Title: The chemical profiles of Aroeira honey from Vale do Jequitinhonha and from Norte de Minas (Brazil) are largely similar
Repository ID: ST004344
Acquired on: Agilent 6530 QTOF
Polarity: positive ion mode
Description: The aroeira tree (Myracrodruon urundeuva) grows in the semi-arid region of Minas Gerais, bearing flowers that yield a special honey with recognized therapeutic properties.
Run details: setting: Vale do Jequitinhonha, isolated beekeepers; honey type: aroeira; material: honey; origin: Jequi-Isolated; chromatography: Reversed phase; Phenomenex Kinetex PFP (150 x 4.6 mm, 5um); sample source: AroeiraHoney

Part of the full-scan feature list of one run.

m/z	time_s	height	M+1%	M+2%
120.908	313	9.2e2	-	-
441.297	313	9.2e2	-	-
189.066	314	1.2e3	-	-
506.187	314	3.2e3	23	-
122.097	314	2.7e3	-	-
109.944	314	1.5e3	-	-
220.083	314	1.1e3	-	-
271.259	314	9.4e2	-	-
297.240	315	1.7e3	-	-
234.905	315	1.3e3	-	-
124.962	315	9.5e2	-	-
138.964	315	2.1e3	-	-
100.933	315	1.9e3	-	-
303.147	315	1.4e3	-	-
488.177	315	1.2e3	-	-
111.045	315	1.1e3	-	-
218.932	316	1.1e3	-	-
312.231	316	1.1e3	-	-
234.151	316	1.8e3	-	-
150.113	316	1.7e3	-	-
271.264	316	1.0e3	-	-
174.991	317	1.2e3	-	-
134.893	318	2.1e3	-	-
203.080	318	1.3e3	-	-
168.949	318	1.1e3	-	-
122.968	318	1.6e3	-	-
265.024	318	1.5e3	-	-
296.114	318	1.4e3	-	-
175.086	318	1.4e3	-	-
157.077	318	9.4e2	-	-
234.909	319	1.1e3	-	-
193.931	319	1.7e3	-	-
130.065	320	1.6e3	-	-
287.110	320	1.4e3	-	-
158.061	320	1.3e3	-	-
207.033	320	1.1e3	-	-
194.119	320	1.4e3	-	-
122.965	320	1.4e3	-	-
152.980	320	1.2e3	-	-
338.341	320	1.1e3	-	-
327.125	320	9.7e2	-	-
160.111	321	9.6e2	-	-
129.103	321	9.2e2	-	-
309.123	321	1.4e3	-	-
276.197	322	2.0e3	-	-
124.039	322	1.5e3	-	-
446.797	323	9.3e2	-	-
133.928	324	2.0e3	-	-
137.963	324	1.3e3	-	-
126.968	324	1.1e3	-	-
332.173	324	1.1e3	-	-
287.111	325	1.4e3	-	-
127.072	325	1.2e3	-	-
308.112	325	1.2e3	-	-
157.008	325	1.0e3	-	-
178.098	326	2.2e3	-	-
118.066	326	1.4e3	-	-
241.155	326	1.5e3	-	-
142.948	326	1.0e3	-	-
148.040	326	1.0e3	-	-
237.088	327	3.4e3	-	-
130.065	327	1.2e3	-	-
136.988	327	1.1e3	-	-
124.991	327	9.5e2	-	-
121.030	327	2.1e3	-	-
128.050	327	1.8e3	-	-
236.151	327	1.0e3	-	-
308.116	327	1.0e3	-	-
168.951	328	9.5e2	-	-
180.974	328	1.0e3	-	-
182.997	329	1.6e3	-	-
140.959	329	1.6e3	-	-
134.944	329	9.4e2	-	-
138.091	329	1.5e3	-	-
122.056	329	1.2e3	-	-
217.107	329	9.8e2	-	-
438.197	330	2.6e3	-	-
102.128	330	2.4e3	-	-
132.045	330	1.2e3	-	-
353.306	330	1.1e3	-	-
233.137	331	1.5e3	-	-
218.931	331	1.1e3	-	-
167.032	331	1.1e3	-	-
299.114	331	1.4e3	-	-
308.114	331	1.2e3	-	-
194.085	332	9.4e2	-	-
365.134	332	1.2e3	-	-
316.991	332	1.1e3	-	-
241.155	332	1.0e3	-	-
149.059	333	1.5e3	-	-
405.127	333	1.4e3	-	-
122.948	333	1.1e3	-	-
137.047	333	3.4e3	-	-
114.066	333	1.3e3	-	-
158.060	333	9.5e2	-	-
137.965	334	1.3e3	-	-
263.103	334	1.2e3	-	-
246.133	334	1.1e3	-	-
221.092	334	1.0e3	-	-
216.121	334	9.7e2	-	-
